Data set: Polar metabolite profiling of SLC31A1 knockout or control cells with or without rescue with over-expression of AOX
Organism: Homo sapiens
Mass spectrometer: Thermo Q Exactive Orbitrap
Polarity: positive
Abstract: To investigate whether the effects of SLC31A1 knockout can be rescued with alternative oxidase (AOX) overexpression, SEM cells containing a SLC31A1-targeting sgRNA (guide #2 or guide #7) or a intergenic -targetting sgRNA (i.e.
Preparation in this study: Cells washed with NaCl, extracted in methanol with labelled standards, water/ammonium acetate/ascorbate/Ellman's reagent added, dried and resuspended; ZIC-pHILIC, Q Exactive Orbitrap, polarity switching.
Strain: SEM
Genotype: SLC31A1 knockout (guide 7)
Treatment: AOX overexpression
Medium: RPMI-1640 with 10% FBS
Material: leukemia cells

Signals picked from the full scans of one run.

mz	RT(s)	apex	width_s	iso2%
164.067	450	1.4e5	42	-
89.034	450	7.8e4	20	-
261.108	450	6.7e4	47	-
417.064	450	5.3e4	30	-
236.014	452	1.3e5	23	-
253.111	452	7.7e4	45	-
130.123	452	6.9e4	35	-
115.050	452	4.2e4	11	-
212.165	452	3.7e4	26	-
267.119	453	3.6e4	11	-
404.087	453	2.9e4	11	-
385.073	455	1.3e5	57	-
230.113	455	9.9e4	20	-
123.040	455	9.0e4	35	-
319.112	455	5.7e4	26	-
336.128	455	4.8e4	41	-
186.040	455	4.2e4	12	-
296.072	455	3.7e4	17	-
287.075	455	3.5e4	14	-
123.080	455	3.4e4	12	-
312.092	455	3.0e4	6	-
351.042	456	9.9e4	12	-
469.094	456	6.1e4	50	-
443.078	456	5.7e4	30	-
183.076	456	4.4e4	20	-
240.142	456	3.3e4	20	-
117.018	456	3.0e4	9	-
438.122	456	2.8e4	14	-
344.096	458	6.7e4	47	-
212.055	458	5.2e4	20	-
510.144	458	5.2e4	29	-
75.055	458	4.2e4	48	-
329.060	459	1.7e5	12	-
246.097	459	1.3e5	30	-
177.160	459	7.2e4	62	-
277.089	459	7.2e4	36	-
144.102	459	5.9e4	18	-
382.114	459	4.9e4	8	-
317.047	459	4.8e4	18	-
377.070	459	4.7e4	33	-
421.096	459	3.4e4	11	-
153.091	459	3.2e4	6	-
413.068	461	9.4e4	29	-
343.063	461	5.7e4	23	-
114.055	461	3.9e4	15	-
295.210	461	3.2e4	6	-
356.118	463	5.6e4	17	-
457.075	463	5.4e4	15	-
391.086	464	3.1e5	21	-
173.092	464	2.3e5	18	-
172.061	464	1.5e5	62	-
245.076	464	1.1e5	45	-
384.112	464	7.1e4	20	-
257.066	464	5.5e4	20	-
188.128	464	3.2e4	9	-
162.076	466	2.2e5	57	-
358.042	466	1.0e5	8	-
292.083	466	7.7e4	11	-
435.092	466	7.3e4	8	-
389.068	466	5.5e4	30	-
370.042	467	1.1e5	8	-
244.129	467	7.8e4	17	-
121.040	467	7.5e4	12	-
374.998	467	7.3e4	9	-
270.118	467	6.9e4	38	-
353.086	467	6.8e4	6	-
294.118	467	6.1e4	21	-
256.045	467	6.0e4	15	-
372.091	467	5.7e4	32	-
316.101	467	5.4e4	72	-
360.091	467	4.9e4	15	-
253.092	467	4.4e4	24	-
331.113	467	4.2e4	11	-
354.082	469	2.7e5	11	-
170.129	469	1.9e5	24	-
205.191	469	1.5e5	111	-
209.003	469	1.1e5	15	-
217.071	469	1.1e5	30	-
361.053	469	9.2e4	7	-
151.029	469	8.9e4	32	-
356.098	469	8.4e4	9	-
394.104	469	7.9e4	12	-
403.097	469	7.6e4	45	-
370.133	469	7.5e4	50	-
250.988	469	7.4e4	111	-
127.050	469	4.7e4	32	-
348.128	469	4.4e4	20	-
155.045	470	2.9e5	22	-
194.118	470	1.7e5	171	-
316.063	470	1.0e5	63	-
213.123	470	9.2e4	75	-
192.058	470	9.0e4	16	-
334.112	470	8.5e4	68	-
161.165	470	6.8e4	44	-
149.071	470	5.6e4	89	-
348.099	470	4.0e4	7	-
149.027	472	1.8e5	12	-
500.105	472	1.2e5	12	-
192.040	472	1.1e5	22	-
325.092	472	1.1e5	10	-
